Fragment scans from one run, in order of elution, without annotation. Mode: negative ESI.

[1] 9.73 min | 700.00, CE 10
above 70% of base peak at m/z 699.89; 504.10; 619.96.
30-70% at m/z 495.93; 119.01; 646.37; 503.05; 339.97; 382.96; 679.94; 553.95; 599.83; 312.31; 535.85; 681.84; 372.00; 499.93; 659.84.
10-30% at m/z 320.12; 380.05; 467.94; 484.65.

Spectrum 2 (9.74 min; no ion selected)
above 70% of base peak at m/z 358.64; 343.80.
30-70% at m/z 718.82; 779.00; 339.22; 488.40; 463.00; 499.00; 554.00; 378.50.
10-30% at m/z 667.25; 805.00; 386.78; 396.00; 472.83; 427.69; 790.82; 406.75; 514.80; 438.60; 531.71; 547.40.

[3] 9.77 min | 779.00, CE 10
above 70% of base peak at m/z 778.86; 458.89; 554.91; 594.96.
30-70% at m/z 572.90; 698.90; 552.96; 530.90; 534.89; 574.86; 638.87; 374.87; 492.94; 498.96; 758.77; 738.82; 634.90; 255.26; 512.95; 618.88; 381.00; 504.91.

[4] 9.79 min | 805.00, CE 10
above 70% of base peak at m/z 223.02; 804.91; 560.93.
30-70% at m/z 724.88; 744.81; 441.00; 621.03; 704.86; 390.94; 640.91; 600.89; 411.06; 644.88; 149.01; 680.79; 786.80; 482.92; 596.92; 492.89; 304.98; 684.81; 784.85.

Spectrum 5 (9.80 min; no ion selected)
above 70% of base peak at m/z 340.60; 805.00.
30-70% at m/z 532.00; 599.36; 322.50; 360.67; 482.00; 383.80; 357.64; 387.60.
10-30% at m/z 428.33; 519.57; 508.50; 404.60; 415.40; 778.88; 353.62; 524.00.

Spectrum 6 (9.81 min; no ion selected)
above 70% of base peak at m/z 340.24; 358.90.
30-70% at m/z 746.67; 378.00; 696.89; 319.77; 403.27; 406.79.
10-30% at m/z 429.00; 561.18; 631.67; 720.00; 776.00; 315.20; 532.50; 302.67; 706.60.
below 10% at m/z 578.00; 382.71; 455.71; 716.29; 779.50.

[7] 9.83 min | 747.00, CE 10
above 70% of base peak at m/z 746.79; 706.99; 482.94; 378.15.
30-70% at m/z 746.94; 686.87; 494.91; 542.90; 566.89; 642.90; 480.89; 502.92; 582.91; 454.94; 602.88; 322.95; 342.97; 464.97; 427.05; 370.98; 562.93; 498.86.

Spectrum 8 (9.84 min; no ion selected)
above 70% of base peak at m/z 779.00.
30-70% at m/z 389.00; 358.89; 338.78.
10-30% at m/z 363.33; 512.11; 804.25; 300.71; 421.00; 354.00; 407.00; 366.42; 476.60; 486.60; 720.71; 734.40.
below 10% at m/z 597.64; 532.20; 664.20; 304.50.

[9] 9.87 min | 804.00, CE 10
above 70% of base peak at m/z 744.41; 803.90.
30-70% at m/z 281.26; 480.25; 496.95.
10-30% at m/z 619.95; 529.90; 640.15; 559.89; 539.94; 743.93; 763.84; 599.94; 679.94; 703.89; 601.88; 412.02; 148.01; 361.06; 485.95; 407.12; 426.98.

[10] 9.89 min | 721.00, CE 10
above 70% of base peak at m/z 720.87.
30-70% at m/z 400.97; 680.90; 494.90; 554.90; 560.95; 556.91; 476.90; 496.89; 700.91; 536.94; 572.93.
10-30% at m/z 410.93; 484.95; 580.88; 592.86; 456.90; 488.88; 474.82; 538.00; 335.01; 385.01.

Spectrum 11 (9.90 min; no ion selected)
above 70% of base peak at m/z 804.71; 359.00.
30-70% at m/z 778.17; 322.00; 405.00.
10-30% at m/z 470.78; 496.76; 370.00; 418.82; 455.57; 313.40; 575.60; 598.50; 963.40; 992.40.
below 10% at m/z 718.85; 350.80; 388.00; 745.20; 910.50.

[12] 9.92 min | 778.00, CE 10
above 70% of base peak at m/z 255.27; 718.28; 593.84; 777.95.
30-70% at m/z 618.03; 697.90; 513.87; 657.85; 440.91; 553.90; 613.85; 453.98; 349.94; 475.90; 511.90; 737.85; 469.90; 482.05; 465.99.
10-30% at m/z 318.98; 438.02; 717.84.

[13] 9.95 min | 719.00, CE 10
above 70% of base peak at m/z 718.89.
30-70% at m/z 514.91; 698.89; 592.96; 598.91; 534.89; 410.91; 424.94; 678.89.
10-30% at m/z 574.97; 400.90; 414.94; 446.92; 454.95; 426.96; 434.96; 488.95; 298.96; 554.96; 618.87; 442.90; 478.94.

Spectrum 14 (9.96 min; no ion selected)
above 70% of base peak at m/z 580.50; 778.41; 805.34.
30-70% at m/z 359.25; 531.94; 672.88.
10-30% at m/z 404.43; 598.75; 339.29; 521.00; 313.25; 456.00; 574.80; 751.25.
below 10% at m/z 371.40; 461.40; 565.50; 364.33; 302.00; 471.20; 744.50; 387.29.

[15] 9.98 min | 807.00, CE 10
above 70% of base peak at m/z 806.90.
30-70% at m/z 726.89; 602.91; 582.93; 550.85; 766.89; 768.90; 562.86; 542.94; 522.86; 746.83.
10-30% at m/z 499.05; 514.95; 564.94; 788.88; 462.91; 556.88; 600.88; 622.92; 706.90; 516.94; 439.02.

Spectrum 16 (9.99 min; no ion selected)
above 70% of base peak at m/z 388.76; 637.12.
30-70% at m/z 358.67; 399.00; 426.91; 528.00; 594.60; 716.29.
10-30% at m/z 487.83; 792.43; 301.80; 777.17; 378.50; 405.55; 314.76; 482.50; 330.60; 342.60; 516.88; 339.00.
below 10% at m/z 437.29; 580.71.

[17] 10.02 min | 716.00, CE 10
above 70% of base peak at m/z 715.90.
30-70% at m/z 695.91.
10-30% at m/z 451.95; 531.95; 635.89; 675.87; 595.92; 356.97; 615.91; 336.01; 425.94; 511.94; 431.94; 474.12; 507.99; 591.95; 398.97; 515.92; 491.95; 342.11; 485.93; 535.93.

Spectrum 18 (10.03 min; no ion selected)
above 70% of base peak at m/z 358.81.
30-70% at m/z 339.25; 761.00; 777.44.
10-30% at m/z 532.08; 638.00; 422.86; 319.57; 718.17.
below 10% at m/z 745.00; 792.00; 314.40; 377.75; 398.88; 579.40; 511.64; 805.33; 365.00; 301.29; 439.29; 428.50.

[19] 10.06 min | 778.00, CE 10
above 70% of base peak at m/z 718.41.
30-70% at m/z 255.21; 777.89; 697.91; 573.91; 416.02; 533.96; 467.85; 434.08; 553.96; 480.19.
10-30% at m/z 431.85; 440.90; 611.93; 398.00; 485.91; 408.92; 453.92; 513.92; 633.92; 594.00; 338.19.

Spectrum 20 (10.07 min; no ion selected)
above 70% of base peak at m/z 403.71.
30-70% at m/z 359.09; 778.91; 803.68; 513.00.
10-30% at m/z 380.21; 715.25; 694.31; 318.85; 322.75; 387.00; 340.17; 446.67; 493.00; 419.18; 469.57.
below 10% at m/z 683.00; 746.00; 425.50; 441.60; 730.60; 562.36.

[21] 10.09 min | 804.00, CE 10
above 70% of base peak at m/z 640.15.
30-70% at m/z 255.33; 281.17; 744.41; 803.79; 703.89.
10-30% at m/z 555.96; 620.04; 539.88; 370.10; 506.03; 556.86; 663.78; 804.03; 426.90; 386.92; 446.96; 453.00; 463.92; 515.90; 517.83; 683.84.

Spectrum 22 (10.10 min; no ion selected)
above 70% of base peak at m/z 778.20.
30-70% at m/z 456.14.
10-30% at m/z 388.70; 487.00; 399.00; 426.32; 301.10; 382.12; 317.25; 378.62; 464.33; 341.60; 359.17; 445.20.
below 10% at m/z 338.64; 531.64; 365.00; 404.50; 512.00; 724.50.

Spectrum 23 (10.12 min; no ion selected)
above 70% of base peak at m/z 405.00; 636.33.
30-70% at m/z 455.50; 466.60; 385.31; 719.64; 804.20; 825.00; 303.25; 575.00; 779.08.
10-30% at m/z 339.11; 745.40; 354.64; 369.15; 446.00; 389.71; 477.29; 760.29.

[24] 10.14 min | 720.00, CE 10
above 70% of base peak at m/z 719.88.
30-70% at m/z 402.98; 679.90; 282.27; 659.87; 475.92.
10-30% at m/z 535.93; 579.88; 699.98; 639.87; 343.01; 516.10; 340.94; 354.90; 382.98; 411.93; 422.06; 594.04; 312.28; 495.89; 596.04; 599.95.

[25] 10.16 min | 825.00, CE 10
above 70% of base peak at m/z 824.86.
30-70% at m/z 804.97; 600.89; 532.81; 536.89; 640.95; 660.91; 520.95; 534.94; 704.86; 342.96; 361.02; 764.90; 664.85.
10-30% at m/z 490.92; 347.07; 546.92; 305.10; 316.97; 580.89; 700.89; 489.97.

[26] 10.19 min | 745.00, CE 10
above 70% of base peak at m/z 744.88.
30-70% at m/z 429.09; 664.94; 745.29; 520.87; 704.87; 684.95; 516.91; 540.94; 580.88; 530.84; 584.88; 472.95; 560.90; 644.82; 253.16; 450.91; 500.85; 724.85; 496.89; 604.85; 474.90.

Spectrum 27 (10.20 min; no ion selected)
above 70% of base peak at m/z 302.82; 419.00.
30-70% at m/z 778.89; 468.43; 806.63; 358.79; 746.25; 321.14; 518.71.
10-30% at m/z 533.43; 386.00; 818.25; 599.60; 427.15.

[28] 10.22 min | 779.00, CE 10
above 70% of base peak at m/z 638.90.
30-70% at m/z 758.83; 778.87; 514.91; 570.83; 304.95; 612.95; 699.03; 524.88; 255.20; 428.89; 574.88; 480.27.
10-30% at m/z 618.81; 594.93; 542.89; 354.98; 416.85; 532.97; 392.90; 317.05; 426.93.

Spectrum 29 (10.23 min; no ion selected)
above 70% of base peak at m/z 359.00.
30-70% at m/z 301.50; 476.00; 580.25; 406.00; 718.00; 778.79.
10-30% at m/z 339.73; 489.75; 449.00; 315.18; 354.36; 379.00; 422.00; 791.25.
below 10% at m/z 320.40; 664.50; 471.15; 637.64; 570.50; 467.50.

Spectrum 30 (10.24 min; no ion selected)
above 70% of base peak at m/z 340.71; 805.47.
30-70% at m/z 405.27; 419.28.
10-30% at m/z 314.00; 799.00; 321.83; 500.25; 750.80; 777.57; 359.22; 925.00; 694.00; 382.60; 398.88; 450.88; 473.40; 635.40.
below 10% at m/z 395.50; 412.50; 422.00; 430.50.

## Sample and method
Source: Mus musculus
Instrument: ABI Sciex 5500 QTrap
Genotype: wild type
Time: embryonic day 18.5
Method: precursor scan 255, negative mode, C18
Material: embryonic eye lens
Run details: sample source: Eye lens tissue; chromatography: Reversed phase; Thermo Accucore C18 (100 x 4.6mm, 2um)
Study: Deficiency in glutathione peroxidase 4 (GPX4) results in abnormal lens development and newborn cataract
Repository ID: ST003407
